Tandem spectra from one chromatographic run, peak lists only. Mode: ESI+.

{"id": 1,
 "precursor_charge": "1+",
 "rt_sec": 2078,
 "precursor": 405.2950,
 "peakList": [[123.115,57],[128.951,62],[149.021,1000],[181.940,36],[224.767,40],[302.943,57],[321.656,34],[350.033,41],[365.894,98],[387.266,39]]}

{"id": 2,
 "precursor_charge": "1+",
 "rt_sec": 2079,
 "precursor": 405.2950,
 "peakList": [[71.070,131],[85.095,241],[113.037,479],[127.141,518],[149.010,146],[247.125,63],[261.158,1000],[265.181,79],[275.180,619],[279.142,823],[293.241,255],[345.244,105],[387.300,691],[388.282,123]]}

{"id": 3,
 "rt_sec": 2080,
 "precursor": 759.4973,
 "peakList": [[183.986,659],[185.085,117],[219.139,1000],[281.066,133],[282.086,103],[503.196,101],[504.226,250],[520.311,121],[521.409,111],[605.550,188],[686.463,107],[700.494,100],[741.681,323],[742.505,618]]}

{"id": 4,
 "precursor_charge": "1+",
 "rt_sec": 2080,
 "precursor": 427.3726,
 "peakList": [[101.059,583],[106.085,37],[109.100,24],[111.043,1000],[129.053,580],[147.063,52],[269.208,28],[301.139,41],[315.154,40],[376.395,21]]}

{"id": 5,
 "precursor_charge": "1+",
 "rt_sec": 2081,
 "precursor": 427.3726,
 "peakList": [[111.106,39],[128.975,154],[269.178,1000],[287.256,239],[367.320,21],[409.200,45],[410.291,33]]}

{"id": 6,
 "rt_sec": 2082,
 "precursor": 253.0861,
 "peakList": [[108.925,433],[109.100,71],[116.967,269],[126.935,125],[132.961,193],[150.954,141],[168.982,1000],[193.000,163],[195.033,342],[211.028,154],[229.920,546],[235.166,76],[235.200,70],[239.916,144]]}

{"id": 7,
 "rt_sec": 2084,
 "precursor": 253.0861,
 "peakList": [[111.140,49],[129.132,33],[133.137,53],[151.159,77],[176.978,68],[193.068,412],[194.992,1000],[197.166,48],[207.240,99],[211.033,727],[217.197,158],[225.047,58],[235.134,707],[236.226,78]]}

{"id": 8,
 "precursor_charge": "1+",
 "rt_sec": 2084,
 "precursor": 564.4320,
 "peakList": [[104.106,1000],[124.998,34],[133.084,29],[184.071,171],[564.431,372]]}

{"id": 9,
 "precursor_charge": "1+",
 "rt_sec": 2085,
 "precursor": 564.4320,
 "peakList": [[371.031,64],[477.523,49],[479.075,53],[479.967,58],[503.408,165],[504.400,141],[506.356,44],[519.537,48],[521.560,46],[528.430,42],[529.367,51],[546.394,360],[547.376,1000],[555.183,44]]}

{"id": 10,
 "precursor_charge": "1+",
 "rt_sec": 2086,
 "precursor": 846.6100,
 "peakList": [[473.228,55],[639.658,105],[661.721,1000],[663.556,76],[749.068,64],[758.651,54],[759.563,188],[761.161,55],[786.577,63],[787.707,207],[790.503,92],[810.680,60],[828.159,66],[828.827,321]]}

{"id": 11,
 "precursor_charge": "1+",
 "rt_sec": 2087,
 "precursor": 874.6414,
 "peakList": [[590.392,53],[687.603,28],[689.633,1000],[754.924,35],[757.290,30],[787.595,196],[788.578,81],[789.516,55],[801.734,33],[814.614,58],[815.786,57],[830.292,61],[856.540,161],[857.709,50]]}

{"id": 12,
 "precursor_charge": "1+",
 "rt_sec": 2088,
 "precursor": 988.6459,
 "peakList": [[101.058,216],[111.043,468],[129.053,234],[137.094,32],[165.089,24],[183.099,176],[201.109,920],[255.156,124],[273.168,49],[313.233,1000],[383.198,41],[401.212,532],[513.327,24],[574.200,22]]}

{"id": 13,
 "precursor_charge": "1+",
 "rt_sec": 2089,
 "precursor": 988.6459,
 "peakList": [[313.199,309],[401.224,266],[513.427,634],[529.396,43],[601.423,139],[641.522,47],[713.519,1000],[729.432,92],[823.607,44],[841.654,265],[903.431,33],[926.188,36],[970.615,55],[971.715,78]]}

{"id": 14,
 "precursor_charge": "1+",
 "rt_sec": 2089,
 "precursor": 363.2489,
 "peakList": [[95.085,87],[97.100,77],[109.100,145],[129.826,60],[138.055,79],[149.021,1000],[242.151,63],[251.045,127],[271.961,122],[279.070,58],[322.849,376]]}

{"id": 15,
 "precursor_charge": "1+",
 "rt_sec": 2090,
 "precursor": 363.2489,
 "peakList": [[99.081,222],[149.038,189],[195.133,47],[247.033,1000],[265.188,216],[275.119,22],[276.065,21],[280.996,25],[303.038,88],[305.176,29],[320.125,23],[321.141,34],[345.321,187],[346.234,55]]}

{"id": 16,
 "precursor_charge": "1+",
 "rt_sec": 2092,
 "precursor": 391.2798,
 "peakList": [[113.068,253],[148.970,913],[166.947,180],[260.232,33],[261.073,209],[279.093,1000]]}

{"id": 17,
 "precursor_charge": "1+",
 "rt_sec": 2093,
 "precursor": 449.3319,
 "peakList": [[255.122,147],[290.160,91],[307.383,118],[309.300,169],[364.175,83],[373.276,91],[389.305,665],[391.111,264],[393.084,218],[407.230,102],[413.220,132],[431.441,1000],[432.311,326],[433.081,104]]}

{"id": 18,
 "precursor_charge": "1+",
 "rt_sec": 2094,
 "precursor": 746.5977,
 "peakList": [[183.970,1000],[219.155,21],[547.241,72],[561.519,46],[605.571,144],[612.346,21],[661.194,30],[716.182,22],[728.570,146],[729.514,97]]}

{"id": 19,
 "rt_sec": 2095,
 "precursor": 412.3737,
 "peakList": [[255.273,110],[272.229,186],[301.159,48],[312.269,1000],[313.329,23],[356.280,73],[394.325,46],[395.334,31]]}

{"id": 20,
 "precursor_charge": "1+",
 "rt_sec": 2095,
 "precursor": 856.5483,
 "peakList": [[124.998,46],[184.071,1000],[463.216,30],[465.228,77],[485.195,44],[769.463,166]]}

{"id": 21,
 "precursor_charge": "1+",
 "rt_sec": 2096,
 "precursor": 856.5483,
 "peakList": [[183.977,265],[463.316,150],[572.243,158],[638.460,105],[769.544,1000],[770.800,341],[771.680,275],[774.396,130],[782.658,112],[796.678,174],[797.562,245],[800.542,95],[820.444,103],[838.707,443]]}

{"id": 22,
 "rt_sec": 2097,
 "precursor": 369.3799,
 "peakList": [[95.084,13],[109.100,14],[135.115,21],[147.115,18],[161.131,24],[243.207,12],[259.238,13],[324.322,532],[327.074,146],[369.378,1000]]}

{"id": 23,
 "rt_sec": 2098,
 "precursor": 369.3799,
 "peakList": [[85.091,176],[189.207,62],[243.301,130],[257.307,55],[267.270,115],[285.267,60],[287.282,55],[309.242,73],[313.266,114],[324.339,1000],[325.228,82],[327.170,243],[351.226,315],[352.197,123]]}

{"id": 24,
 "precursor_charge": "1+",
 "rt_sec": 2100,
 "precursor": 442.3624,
 "peakList": [[229.228,114],[270.173,246],[271.144,133],[284.159,183],[313.104,627],[354.392,191],[357.203,186],[369.233,624],[382.122,206],[383.271,112],[397.369,151],[424.195,347],[425.293,1000],[426.368,140]]}

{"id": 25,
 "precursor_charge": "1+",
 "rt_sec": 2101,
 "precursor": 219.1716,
 "peakList": [[109.063,97],[135.153,476],[141.004,105],[145.127,305],[149.089,295],[157.148,327],[159.149,409],[163.141,1000],[178.106,254],[191.089,121],[192.916,57],[199.176,66],[201.209,957],[203.185,527]]}

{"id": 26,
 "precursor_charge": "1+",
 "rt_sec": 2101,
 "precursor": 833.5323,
 "peakList": [[107.048,686],[147.079,24],[163.110,1000],[184.071,357],[185.074,37],[213.088,168],[219.171,856],[380.175,99],[440.211,25],[486.217,270],[498.216,243],[546.250,62],[592.257,172],[746.470,89]]}

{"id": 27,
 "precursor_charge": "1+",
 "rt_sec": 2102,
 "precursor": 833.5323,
 "peakList": [[219.202,31],[486.227,22],[498.225,26],[591.031,30],[592.305,833],[646.557,32],[648.221,1000],[648.969,46],[704.226,383],[746.553,78],[747.623,21],[773.416,22],[815.487,28],[833.545,37]]}

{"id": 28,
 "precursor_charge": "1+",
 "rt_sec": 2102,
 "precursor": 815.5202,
 "peakList": [[120.964,83],[124.998,37],[184.071,1000],[185.075,49],[207.994,46],[230.159,29],[311.254,151],[341.873,24],[385.269,82],[407.252,125],[431.213,43],[505.227,114],[660.097,26],[670.634,26]]}

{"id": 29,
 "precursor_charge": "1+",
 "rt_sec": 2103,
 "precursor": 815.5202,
 "peakList": [[184.079,67],[431.260,97],[477.259,73],[505.281,1000],[517.117,52],[630.818,58],[674.536,54],[728.637,61],[730.531,56],[735.572,55],[756.791,96],[771.528,52],[797.581,319],[798.528,81]]}

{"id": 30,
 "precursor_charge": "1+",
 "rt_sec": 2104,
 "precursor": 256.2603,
 "peakList": [[123.101,46],[126.132,36],[137.074,90],[157.144,64],[164.124,47],[165.199,36],[179.128,34],[212.044,47],[214.997,53],[220.233,143],[221.121,479],[238.142,497],[239.128,1000],[240.079,32]]}

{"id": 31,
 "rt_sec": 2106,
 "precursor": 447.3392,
 "peakList": [[141.109,732],[289.146,961],[294.231,116],[307.132,539],[371.325,138],[387.035,212],[389.191,246],[404.069,216],[411.495,117],[429.296,1000],[430.245,385],[431.132,949],[432.478,322],[438.355,119]]}

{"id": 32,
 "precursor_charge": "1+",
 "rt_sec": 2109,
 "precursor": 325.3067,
 "peakList": [[97.112,126],[137.119,111],[151.085,138],[193.173,114],[235.269,209],[251.271,138],[253.152,162],[255.320,193],[257.257,1000],[264.935,314],[265.990,154],[283.182,114],[307.219,983],[308.371,112]]}

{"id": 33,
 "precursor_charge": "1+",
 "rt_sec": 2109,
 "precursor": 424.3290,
 "peakList": [[163.109,26],[191.140,155],[203.140,88],[206.164,524],[218.163,28],[219.171,565],[256.143,23],[297.181,55],[312.204,292],[353.243,390],[367.259,53],[368.266,1000],[409.305,391],[424.327,364]]}

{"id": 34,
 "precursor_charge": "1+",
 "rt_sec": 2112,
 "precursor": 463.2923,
 "peakList": [[307.146,42],[327.241,167],[333.218,51],[375.234,63],[379.268,54],[403.191,126],[404.723,77],[407.251,138],[417.302,91],[419.315,45],[428.208,72],[445.342,1000],[446.282,351],[454.356,52]]}

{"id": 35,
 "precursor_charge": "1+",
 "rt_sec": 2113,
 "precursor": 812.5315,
 "peakList": [[207.925,794],[454.227,112],[528.351,109],[548.414,80],[604.378,115],[605.653,1000],[627.575,843],[714.471,324],[725.545,810],[727.136,75],[749.401,94],[752.767,200],[753.642,138],[795.540,127]]}

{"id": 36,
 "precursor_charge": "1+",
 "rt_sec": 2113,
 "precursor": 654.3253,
 "peakList": [[184.071,36],[264.265,95],[282.130,33],[283.106,54],[284.110,31],[311.137,77],[312.140,64],[338.194,45],[367.199,58],[368.202,83],[542.206,130],[597.266,78],[598.270,611],[654.333,1000]]}

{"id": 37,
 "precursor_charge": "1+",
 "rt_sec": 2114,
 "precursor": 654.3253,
 "peakList": [[264.171,23],[339.139,74],[340.226,47],[370.265,28],[447.275,22],[448.149,51],[542.244,70],[569.190,30],[594.385,26],[597.313,123],[598.281,1000],[622.311,49],[636.373,69],[637.374,297]]}

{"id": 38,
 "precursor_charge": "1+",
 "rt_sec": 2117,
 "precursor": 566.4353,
 "peakList": [[369.353,1000],[371.156,27],[372.197,53],[480.780,44],[482.819,29],[485.720,27],[503.413,37],[507.359,55],[508.413,43],[522.556,41],[531.309,122],[548.499,130],[549.424,127],[557.607,60]]}

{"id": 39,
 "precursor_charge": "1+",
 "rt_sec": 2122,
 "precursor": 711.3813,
 "peakList": [[359.341,120],[425.405,114],[565.873,120],[571.523,222],[591.641,276],[613.648,177],[626.071,181],[651.405,211],[653.418,1000],[655.582,129],[676.513,113],[693.249,777],[694.327,244],[701.999,176]]}

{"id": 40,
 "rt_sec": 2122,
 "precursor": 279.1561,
 "peakList": [[95.084,148],[109.100,181],[121.100,79],[123.079,96],[123.116,96],[149.021,1000],[155.139,76],[261.216,167]]}

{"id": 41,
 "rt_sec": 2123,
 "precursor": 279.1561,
 "peakList": [[123.105,65],[137.156,40],[149.021,364],[151.158,48],[155.199,57],[159.196,55],[167.066,140],[200.027,35],[205.033,1000],[219.092,50],[235.158,47],[238.997,43],[243.295,56],[261.162,408]]}

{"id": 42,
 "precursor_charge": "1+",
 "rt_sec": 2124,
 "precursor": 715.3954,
 "peakList": [[547.209,164],[603.271,1000],[659.332,270],[715.395,898]]}

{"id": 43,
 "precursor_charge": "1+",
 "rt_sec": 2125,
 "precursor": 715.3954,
 "peakList": [[603.324,105],[659.371,1000]]}

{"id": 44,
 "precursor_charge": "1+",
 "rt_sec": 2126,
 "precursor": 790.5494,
 "peakList": [[591.438,122],[604.653,46],[605.556,1000],[692.677,44],[703.540,49],[705.316,72],[730.385,77],[731.621,431],[732.439,45],[746.594,44],[747.494,58],[756.606,46],[772.568,190],[773.696,135]]}

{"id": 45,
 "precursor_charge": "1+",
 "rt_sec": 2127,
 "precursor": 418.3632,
 "peakList": [[290.158,20],[333.155,23],[344.336,33],[345.188,58],[348.365,21],[358.240,20],[360.335,25],[361.281,22],[375.199,36],[383.298,61],[386.229,30],[400.280,193],[401.304,1000],[401.913,33]]}

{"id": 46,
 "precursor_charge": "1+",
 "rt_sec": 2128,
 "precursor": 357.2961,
 "peakList": [[115.038,408],[128.951,25],[133.049,26],[209.912,28],[227.922,166],[237.918,43],[267.964,317],[276.810,32],[285.004,28],[287.003,133],[298.842,54],[316.854,1000],[317.857,29],[326.849,315]]}

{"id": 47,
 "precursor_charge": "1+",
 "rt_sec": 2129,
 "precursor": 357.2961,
 "peakList": [[113.099,60],[114.978,306],[133.006,224],[213.155,34],[227.095,165],[245.120,1000],[269.093,29],[283.186,36],[297.211,51],[311.150,25],[313.109,38],[321.229,44],[339.220,258],[340.146,31]]}

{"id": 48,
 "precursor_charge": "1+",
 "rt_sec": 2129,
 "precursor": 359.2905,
 "peakList": [[95.084,1000],[97.100,237],[103.053,52],[105.069,359],[109.100,688],[111.115,53],[121.063,172],[123.115,284],[137.131,100],[227.922,67],[229.921,123],[269.963,68],[318.852,416],[328.848,94]]}

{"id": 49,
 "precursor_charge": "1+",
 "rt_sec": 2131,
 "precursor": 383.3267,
 "peakList": [[175.127,55],[189.128,63],[257.186,101],[271.215,80],[295.345,51],[301.131,47],[313.236,59],[323.263,94],[325.229,89],[339.338,53],[341.319,87],[355.363,97],[365.335,1000],[366.151,59]]}

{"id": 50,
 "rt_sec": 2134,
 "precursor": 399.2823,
 "peakList": [[101.059,34],[101.095,28],[111.043,93],[121.063,35],[129.053,77],[143.009,53],[173.094,44],[199.070,361],[247.239,53],[269.187,39],[299.158,123],[363.300,31],[381.310,213],[399.285,1000]]}

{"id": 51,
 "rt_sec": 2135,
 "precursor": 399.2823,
 "peakList": [[128.987,37],[199.087,145],[247.191,39],[255.171,325],[269.159,32],[273.277,75],[299.138,1000],[329.393,30],[339.239,72],[341.367,27],[343.299,26],[363.265,60],[371.423,41],[381.305,689]]}

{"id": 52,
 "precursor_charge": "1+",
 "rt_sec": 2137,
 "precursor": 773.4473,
 "peakList": [[184.061,1000],[185.088,178],[369.211,140],[430.512,375],[602.293,139],[663.216,176],[713.559,347],[714.577,229],[715.445,350],[717.592,401],[729.499,290],[731.359,148],[755.471,809],[756.936,136]]}

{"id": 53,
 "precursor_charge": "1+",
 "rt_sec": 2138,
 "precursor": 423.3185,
 "peakList": [[239.230,77],[349.147,76],[363.117,203],[363.988,83],[367.368,88],[377.403,77],[380.028,87],[382.304,78],[387.209,67],[392.303,66],[393.105,73],[405.343,1000],[406.357,147],[414.835,365]]}

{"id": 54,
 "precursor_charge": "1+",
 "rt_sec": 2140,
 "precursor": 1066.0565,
 "peakList": [[110.059,78],[128.069,21],[138.053,160],[156.063,42],[518.032,100],[546.028,1000],[574.058,83],[602.052,194]]}

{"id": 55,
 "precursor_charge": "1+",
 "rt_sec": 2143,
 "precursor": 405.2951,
 "peakList": [[85.113,120],[99.087,128],[141.156,264],[149.097,274],[233.158,73],[247.037,304],[261.083,787],[265.116,125],[275.128,1000],[279.126,203],[289.185,400],[293.267,159],[307.176,96],[387.276,301]]}

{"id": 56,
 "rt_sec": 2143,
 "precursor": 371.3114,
 "peakList": [[101.059,25],[111.043,63],[116.967,140],[118.982,21],[129.053,64],[192.895,24],[195.034,1000],[268.946,76],[285.006,43],[310.993,88],[325.325,59],[329.003,93],[353.040,36],[355.066,53]]}

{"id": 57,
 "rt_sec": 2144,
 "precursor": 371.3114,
 "peakList": [[111.012,33],[129.009,213],[147.018,214],[195.075,41],[241.128,236],[259.143,1000],[311.104,30],[325.374,25],[329.002,210],[353.252,88],[355.104,554]]}

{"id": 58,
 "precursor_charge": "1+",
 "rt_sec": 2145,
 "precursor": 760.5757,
 "peakList": [[184.009,1000],[371.178,31],[429.134,28],[431.146,35],[505.132,79],[506.123,28],[547.499,38],[575.646,83],[606.565,42],[675.485,69],[715.431,107],[732.620,28],[742.568,745],[743.529,89]]}

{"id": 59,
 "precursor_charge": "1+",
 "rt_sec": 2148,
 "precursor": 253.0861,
 "peakList": [[95.085,164],[108.925,654],[109.100,130],[116.967,518],[123.115,118],[126.935,144],[132.961,213],[150.954,155],[168.982,1000],[193.000,168],[195.033,353],[211.028,106],[229.920,577],[239.916,167]]}

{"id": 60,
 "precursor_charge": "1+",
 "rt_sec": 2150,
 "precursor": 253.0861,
 "peakList": [[59.056,219],[123.122,42],[151.015,57],[155.001,42],[168.943,106],[177.015,40],[192.961,351],[194.931,1000],[197.138,89],[207.166,73],[210.958,762],[217.194,187],[235.091,793],[236.252,42]]}

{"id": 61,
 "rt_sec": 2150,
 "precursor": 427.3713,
 "peakList": [[101.059,463],[111.043,1000],[129.053,854],[147.063,77],[269.207,133],[301.136,33],[315.151,41]]}

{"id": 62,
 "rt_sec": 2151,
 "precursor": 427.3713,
 "peakList": [[110.997,43],[129.015,144],[141.058,25],[269.128,1000],[287.163,246],[315.218,20],[409.275,89],[410.301,48]]}

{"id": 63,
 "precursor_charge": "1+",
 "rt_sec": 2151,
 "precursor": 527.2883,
 "peakList": [[105.035,230],[123.046,466],[143.050,305],[145.066,231],[161.061,735],[175.076,316],[175.112,348],[259.088,424],[289.098,1000],[321.124,317],[339.150,193],[357.159,105],[395.211,742],[527.281,186]]}

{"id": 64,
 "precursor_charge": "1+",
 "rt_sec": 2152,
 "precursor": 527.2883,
 "peakList": [[259.090,44],[289.104,1000],[321.108,833],[357.237,114],[377.274,57],[395.259,470],[413.330,127],[439.323,104],[467.432,36],[469.152,41],[495.409,235],[509.451,137],[510.335,150],[518.620,111]]}

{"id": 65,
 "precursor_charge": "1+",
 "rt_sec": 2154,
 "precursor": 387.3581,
 "peakList": [[189.111,69],[207.216,89],[219.199,118],[221.224,106],[233.164,188],[243.163,89],[247.229,79],[261.275,83],[273.268,70],[275.254,112],[287.303,265],[301.198,96],[331.182,99],[369.326,1000]]}

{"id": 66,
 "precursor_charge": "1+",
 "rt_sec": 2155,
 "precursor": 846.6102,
 "peakList": [[593.496,44],[639.724,42],[661.672,1000],[701.389,39],[718.680,71],[759.645,181],[761.403,42],[786.595,85],[787.558,164],[802.464,49],[803.711,57],[828.351,109],[829.130,71],[829.838,71]]}

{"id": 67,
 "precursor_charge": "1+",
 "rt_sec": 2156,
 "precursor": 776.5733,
 "peakList": [[184.053,1000],[374.253,120],[397.182,91],[591.568,402],[617.207,76],[635.389,76],[665.357,76],[691.161,183],[691.878,82],[730.301,71],[731.612,97],[748.548,74],[758.605,558],[759.552,283]]}

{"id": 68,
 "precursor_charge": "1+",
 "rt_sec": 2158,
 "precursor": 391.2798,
 "peakList": [[113.071,283],[148.948,884],[166.969,190],[261.014,248],[279.102,1000],[373.233,25]]}

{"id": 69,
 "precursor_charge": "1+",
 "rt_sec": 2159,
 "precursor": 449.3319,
 "peakList": [[176.000,135],[215.108,111],[349.340,113],[361.309,262],[365.236,120],[375.338,311],[388.158,129],[389.242,219],[391.333,237],[392.756,283],[405.234,112],[407.038,133],[413.210,237],[431.409,1000]]}

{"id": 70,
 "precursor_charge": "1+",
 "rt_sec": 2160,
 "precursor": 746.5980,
 "peakList": [[184.008,1000],[184.963,25],[219.197,30],[547.374,33],[561.590,28],[605.685,89],[661.302,48],[686.880,35],[688.309,25],[701.889,25],[703.553,34],[728.647,172],[729.695,127]]}

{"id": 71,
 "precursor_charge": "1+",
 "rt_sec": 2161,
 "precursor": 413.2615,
 "peakList": [[129.110,138],[255.171,240],[269.308,407],[273.315,174],[287.239,90],[301.169,1000],[352.331,119],[353.291,183],[355.275,120],[357.387,100],[359.368,79],[370.840,135],[395.304,671],[396.262,215]]}

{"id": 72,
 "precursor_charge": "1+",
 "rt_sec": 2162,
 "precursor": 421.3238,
 "peakList": [[95.084,86],[109.100,131],[135.114,42],[146.980,76],[155.008,343],[165.100,92],[224.947,41],[300.874,41],[321.141,92],[343.946,43],[365.235,44],[365.301,210],[403.391,49],[421.328,1000]]}

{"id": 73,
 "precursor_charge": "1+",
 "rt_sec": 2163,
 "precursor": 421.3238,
 "peakList": [[155.022,446],[267.326,127],[295.218,204],[309.200,126],[347.233,90],[361.152,171],[363.127,87],[365.343,216],[377.196,115],[385.195,134],[386.309,73],[403.305,1000],[404.156,438],[409.982,79]]}

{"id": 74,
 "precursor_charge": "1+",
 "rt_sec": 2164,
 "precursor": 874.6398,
 "peakList": [[592.416,45],[609.665,39],[689.658,1000],[691.568,38],[754.610,42],[777.002,39],[787.607,236],[789.449,71],[814.432,65],[815.660,49],[818.862,53],[856.413,188],[857.229,75],[865.621,175]]}

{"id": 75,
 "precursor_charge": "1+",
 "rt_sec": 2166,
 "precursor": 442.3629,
 "peakList": [[236.252,127],[269.206,111],[270.074,157],[271.288,124],[284.230,150],[299.210,143],[310.221,111],[357.069,302],[365.176,151],[382.414,300],[398.171,140],[400.751,221],[424.283,1000],[425.283,955]]}

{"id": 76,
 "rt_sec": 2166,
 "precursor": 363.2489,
 "peakList": [[92.042,53],[92.970,57],[109.100,84],[129.052,63],[133.084,129],[143.944,54],[149.021,1000],[169.907,56],[231.919,73],[271.961,126],[307.104,93],[322.848,287],[332.846,80],[345.310,80]]}

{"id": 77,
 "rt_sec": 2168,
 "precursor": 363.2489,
 "peakList": [[99.097,232],[149.064,166],[195.192,39],[209.079,24],[247.073,1000],[249.284,20],[265.170,188],[281.020,26],[303.200,31],[327.083,26],[345.218,222],[346.125,57]]}

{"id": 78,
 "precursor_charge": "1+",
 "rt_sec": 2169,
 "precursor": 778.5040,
 "peakList": [[184.088,284],[465.447,136],[513.285,140],[591.816,139],[593.821,209],[610.388,156],[637.473,220],[716.244,218],[718.163,169],[719.649,485],[734.382,214],[735.646,184],[760.537,1000],[761.591,237]]}

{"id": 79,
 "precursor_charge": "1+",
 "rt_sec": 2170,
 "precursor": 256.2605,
 "peakList": [[151.183,86],[164.182,72],[185.204,80],[193.092,65],[196.112,150],[197.050,99],[198.189,122],[198.943,66],[211.086,85],[212.893,70],[220.220,358],[221.214,174],[238.157,1000],[239.151,378]]}

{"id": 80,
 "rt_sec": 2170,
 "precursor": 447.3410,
 "peakList": [[128.951,170],[138.991,229],[139.882,134],[149.021,865],[179.035,201],[259.011,155],[316.856,233],[318.852,385],[328.851,181],[356.991,133],[358.892,374],[389.827,133],[407.784,1000],[417.777,184]]}

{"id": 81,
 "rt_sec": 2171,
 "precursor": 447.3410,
 "peakList": [[141.110,619],[167.049,108],[289.121,1000],[307.165,443],[331.369,105],[349.148,98],[361.985,202],[387.058,174],[389.198,128],[391.219,137],[405.141,133],[429.332,912],[430.279,317],[431.088,382]]}

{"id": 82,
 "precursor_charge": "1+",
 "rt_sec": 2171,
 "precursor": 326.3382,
 "peakList": [[233.033,8],[284.290,6],[326.338,1000]]}

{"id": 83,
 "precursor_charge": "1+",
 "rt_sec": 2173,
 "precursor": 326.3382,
 "peakList": [[133.160,45],[175.025,77],[250.984,1000],[252.018,39],[253.214,34],[261.217,45],[267.050,235],[309.240,234],[310.236,64]]}

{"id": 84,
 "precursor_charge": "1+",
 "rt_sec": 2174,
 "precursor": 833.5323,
 "peakList": [[92.875,35],[107.047,48],[120.871,33],[130.168,37],[163.109,107],[184.071,1000],[185.074,123],[215.097,38],[219.171,143],[319.006,31],[589.940,37],[614.661,36],[686.663,40],[746.468,195]]}

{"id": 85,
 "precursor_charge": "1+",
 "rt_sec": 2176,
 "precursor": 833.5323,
 "peakList": [[184.105,143],[218.785,107],[354.921,179],[356.078,106],[437.243,108],[592.227,470],[648.406,635],[746.492,998],[760.500,167],[770.646,1000],[773.365,105],[774.449,163],[796.700,153],[815.652,441]]}

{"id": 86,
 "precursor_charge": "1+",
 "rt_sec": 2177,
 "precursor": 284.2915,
 "peakList": [[109.090,62],[144.057,60],[200.084,118],[222.878,61],[224.176,121],[225.080,73],[231.229,94],[239.142,146],[241.146,149],[242.129,88],[249.256,127],[266.167,1000],[267.199,745],[284.295,385]]}

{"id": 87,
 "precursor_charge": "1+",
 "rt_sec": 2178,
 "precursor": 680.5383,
 "peakList": [[184.071,41],[250.249,115],[262.249,1000],[264.984,31],[280.260,108]]}

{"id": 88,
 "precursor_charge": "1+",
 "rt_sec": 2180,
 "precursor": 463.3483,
 "peakList": [[98.983,463],[118.889,132],[124.998,207],[152.029,143],[155.008,1000],[177.010,131],[178.090,117],[184.071,349],[224.976,359],[235.070,125],[296.329,135],[432.762,144],[447.358,126],[458.836,129]]}

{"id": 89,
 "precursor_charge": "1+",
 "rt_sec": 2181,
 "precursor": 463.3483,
 "peakList": [[154.971,174],[305.286,123],[377.963,80],[391.073,74],[403.215,200],[405.031,115],[407.238,154],[409.039,121],[417.491,135],[421.008,89],[427.210,146],[445.525,1000],[446.223,691],[454.679,141]]}

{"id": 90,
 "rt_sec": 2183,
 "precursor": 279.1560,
 "peakList": [[95.085,101],[121.100,98],[123.115,80],[135.115,90],[149.021,1000],[149.131,85],[163.110,79],[201.043,82],[261.217,169]]}

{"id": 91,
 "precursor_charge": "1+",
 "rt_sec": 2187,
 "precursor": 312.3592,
 "peakList": [[172.204,187],[253.887,11],[312.358,1000]]}

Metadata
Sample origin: Homo sapiens
Instrument: LTQ Orbitrap Velos
Material: cultured lung cells, lipid extract
Strain: Calu-3
Time: 48 h
Method: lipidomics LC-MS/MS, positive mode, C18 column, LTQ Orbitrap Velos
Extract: MPLEx chloroform/methanol, organic phase (lipids)
Treatment: mock infection
Title: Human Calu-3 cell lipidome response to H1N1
